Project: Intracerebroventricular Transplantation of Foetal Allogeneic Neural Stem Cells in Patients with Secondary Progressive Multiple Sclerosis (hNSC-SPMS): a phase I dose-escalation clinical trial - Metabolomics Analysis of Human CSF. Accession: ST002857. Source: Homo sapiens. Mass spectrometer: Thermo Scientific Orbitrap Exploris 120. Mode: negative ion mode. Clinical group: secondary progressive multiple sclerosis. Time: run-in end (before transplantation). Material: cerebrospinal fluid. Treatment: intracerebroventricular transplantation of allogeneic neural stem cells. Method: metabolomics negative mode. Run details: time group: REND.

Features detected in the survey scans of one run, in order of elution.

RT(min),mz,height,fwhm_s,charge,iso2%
2.46,376.041,3.9e5,1,-,-
2.46,503.066,3.8e5,1,-,-
2.46,303.003,3.2e5,1,-,-
2.46,597.081,3.0e5,2,-,-
2.46,859.091,3.0e5,3,1,-
2.46,509.101,2.6e5,1,-,-
2.46,563.249,1.1e5,5,-,-
2.46,943.184,1.1e5,4,-,-
2.46,819.137,8.9e4,3,-,-
2.46,121.016,7.2e4,4,-,-
2.46,349.055,2.4e5,6,-,-
2.46,93.021,1.6e5,8,-,-
2.46,588.342,1.6e5,7,-,-
2.46,897.153,1.4e5,7,-,-
2.46,156.912,1.0e5,6,-,-
2.46,956.151,9.9e4,6,-,-
2.46,888.623,9.8e4,1,-,-
2.46,71.014,9.0e4,3,-,-
2.46,159.066,8.3e4,3,-,-
2.46,607.443,6.1e5,1,1,-
2.46,281.173,3.7e5,1,-,-
2.46,673.563,2.8e5,1,-,-
2.46,506.051,2.3e5,3,-,-
2.46,277.051,1.5e5,4,-,-
2.46,351.052,1.3e5,6,-,-
2.46,435.009,6.9e4,1,-,-
2.47,529.466,1.4e6,1,1,-
2.47,505.375,2.5e5,1,-,-
2.47,707.532,1.5e5,2,-,-
2.47,103.040,1.5e5,8,-,-
2.47,881.083,9.7e4,2,-,-
2.47,537.384,9.3e4,6,-,-
2.47,344.175,7.5e4,5,-,-
2.47,341.174,1.1e6,6,1,-
2.47,513.088,1.2e5,1,-,-
2.47,381.261,1.1e5,2,-,-
2.47,84.951,9.2e4,3,-,-
2.47,361.278,6.7e4,4,-,-
2.48,433.103,1.3e6,1,1,18
2.48,525.201,2.3e5,7,1,-
2.48,307.194,1.9e5,8,-,-
2.48,167.837,1.4e5,8,-,-
2.48,426.188,1.4e5,6,-,-
2.48,613.559,1.1e5,6,-,-
2.48,466.310,9.5e4,6,-,-
2.48,677.449,7.6e4,5,-,-
2.48,190.885,7.2e4,1,-,-
2.48,539.326,6.8e4,5,-,-
2.48,427.067,7.0e5,2,1,-
2.48,316.057,4.9e5,1,1,-
2.48,136.863,4.8e5,6,-,-
2.48,659.027,4.2e5,1,1,-
2.48,317.055,3.5e5,1,-,-
2.48,523.117,3.5e5,1,-,-
2.48,392.309,3.3e5,6,-,-
2.48,785.054,3.0e5,1,1,54
2.48,775.202,1.8e5,1,1,43
2.48,377.290,1.3e5,6,-,-
2.48,147.947,1.0e5,6,-,-
2.48,701.540,8.7e4,2,-,-
2.48,432.032,7.9e4,2,-,-
2.48,653.459,7.5e4,5,-,-
2.48,404.293,7.4e4,1,-,-
2.48,201.906,6.7e4,5,-,-
2.49,331.213,3.0e5,1,-,-
2.49,317.197,2.6e5,1,-,-
2.49,357.068,1.9e5,2,-,-
2.49,586.058,1.8e5,4,-,-
2.49,216.854,1.6e5,7,-,-
2.49,467.123,1.1e5,3,-,-
2.49,669.299,9.2e4,6,-,-
2.49,142.020,7.6e4,5,-,-
2.49,397.254,6.5e4,2,-,-
2.49,450.093,6.1e5,2,1,22
2.49,375.025,3.5e5,2,1,-
2.49,115.076,8.4e4,1,-,-
2.49,670.300,7.0e4,3,-,-
2.50,645.130,9.9e5,3,1,68
2.50,445.085,5.1e5,2,1,-
2.50,303.181,4.6e5,1,-,-
2.50,271.228,4.0e5,1,-,-
2.50,127.897,1.1e5,7,-,-
2.50,430.103,1.0e5,2,-,-
2.50,391.091,9.0e4,1,-,-
2.50,958.150,7.1e4,5,-,-
2.50,579.125,2.9e5,3,1,-
2.50,672.149,1.9e5,3,1,-
2.50,269.212,1.6e5,1,-,-
2.50,129.056,1.3e5,4,-,-
2.50,289.166,3.8e5,1,-,-
2.50,669.121,3.6e5,2,1,26
2.50,327.094,2.8e5,1,-,-
2.50,87.009,2.1e5,8,-,-
2.50,451.057,1.6e5,3,-,-
2.50,521.137,1.1e5,7,-,-
2.50,470.286,9.6e4,2,-,-
2.50,419.152,8.5e4,6,-,-
2.50,495.318,8.1e4,4,-,-
2.50,401.141,7.9e4,6,-,-
2.50,114.949,6.6e4,3,-,-
2.51,391.306,1.3e6,7,-,-
2.51,357.014,7.9e5,3,1,23
2.51,559.039,6.4e5,1,1,64
2.51,366.222,4.7e5,7,1,-
2.51,493.069,4.5e5,1,1,-
2.51,510.060,4.5e5,2,-,-
2.51,524.062,2.9e5,1,-,-
2.51,487.034,2.8e5,2,-,-
2.51,705.097,2.0e5,3,1,75
2.51,392.317,1.0e5,6,-,-
2.51,411.170,9.6e4,5,-,-
2.51,372.294,9.1e4,6,-,-
2.51,462.116,8.9e4,6,-,-
2.51,427.182,6.9e4,5,-,-
2.51,259.119,4.4e5,1,-,-
2.51,573.091,3.1e5,2,-,-
2.51,385.146,2.9e5,1,-,-
2.51,723.108,2.7e5,1,1,70
2.51,589.336,2.1e5,8,-,-
2.51,613.076,1.8e5,1,-,-
2.51,275.036,1.4e5,7,-,-
2.51,593.123,1.1e5,7,-,-
2.51,149.061,1.0e5,4,-,-
2.51,281.249,9.1e4,8,-,-
2.51,957.152,8.4e4,5,-,-
2.51,179.035,8.1e4,4,-,-
2.51,601.110,7.8e4,2,-,-
2.51,300.080,7.8e4,3,-,-
2.51,341.197,7.5e4,1,-,-
2.51,612.386,7.2e4,2,-,-
2.52,263.202,7.1e5,1,-,-
2.52,226.007,2.9e5,2,-,-
2.52,275.150,2.7e5,1,-,-
2.52,633.458,2.3e5,1,-,-
2.52,593.497,2.1e5,1,-,-
2.52,307.189,1.9e5,2,-,-
2.52,575.088,1.7e5,2,-,-
2.52,699.579,1.5e5,1,-,-
2.52,600.110,1.1e5,2,-,-
2.52,135.895,7.9e4,6,-,-
2.52,555.481,8.8e5,1,1,-
2.52,134.895,6.1e5,9,-,-
2.52,597.081,4.6e5,1,1,39
2.52,248.080,4.1e5,7,-,-
2.52,633.058,2.6e5,1,1,64
2.52,449.294,2.5e5,10,-,-
2.52,306.197,1.9e5,5,-,-
2.52,94.981,1.8e5,8,-,-
2.52,128.035,9.6e4,6,-,-
2.52,678.553,7.1e4,4,-,-
2.52,569.329,6.8e4,3,-,-
2.52,143.108,6.5e4,3,-,-
2.53,367.262,1.4e6,6,1,-
2.53,343.171,4.3e5,6,-,-
2.53,256.236,1.4e5,7,-,-
2.53,574.091,1.2e5,2,-,-
2.53,171.103,1.0e5,6,-,-
2.53,174.887,9.3e4,5,-,-
2.53,485.271,8.9e4,6,-,-
2.53,387.294,6.5e4,4,-,-
2.53,417.341,5.5e5,7,1,-
2.53,367.215,2.3e5,7,-,-
2.53,329.288,1.3e5,6,-,-
2.53,474.388,9.9e4,6,-,-
2.53,277.033,7.5e4,4,-,-
2.54,347.244,8.9e5,1,-,-
2.54,261.134,4.4e5,1,-,-
2.54,221.121,3.5e5,6,-,-
2.54,536.381,2.4e5,6,-,-
2.54,157.123,2.4e5,2,-,-
2.54,512.362,2.3e5,9,-,-
2.54,341.270,2.2e5,3,-,-
2.54,677.549,1.8e5,6,-,-
2.54,614.358,1.7e5,5,-,-
2.54,596.102,1.2e5,2,-,-
2.54,277.184,1.1e5,8,-,-
2.54,115.040,1.1e5,3,-,-
2.54,701.539,9.5e4,2,-,-
2.54,172.958,7.7e4,2,-,-
2.54,379.245,7.2e4,3,-,-
2.54,575.070,8.3e5,1,1,60
2.54,659.081,7.6e5,1,1,35
2.54,557.059,7.0e5,1,1,52
2.54,662.056,6.6e5,1,1,-
2.54,602.089,3.6e5,1,-,-
2.54,377.004,2.4e5,1,-,-
2.54,509.010,1.7e5,1,-,-
2.54,716.996,1.6e5,1,-,-
2.54,452.040,1.0e5,2,-,-
2.54,227.202,9.9e4,2,-,-
2.54,645.066,9.4e4,1,-,-
2.54,353.200,9.0e4,3,-,-
2.54,954.123,8.0e4,4,1,-
2.55,213.186,1.0e6,1,1,-
2.55,567.088,3.7e5,1,1,-
2.55,543.481,2.8e5,2,-,-
2.55,544.485,1.9e5,1,-,-
2.55,295.189,1.2e5,1,-,-
2.55,157.087,7.3e4,2,-,-
2.55,749.077,6.9e4,2,-,-
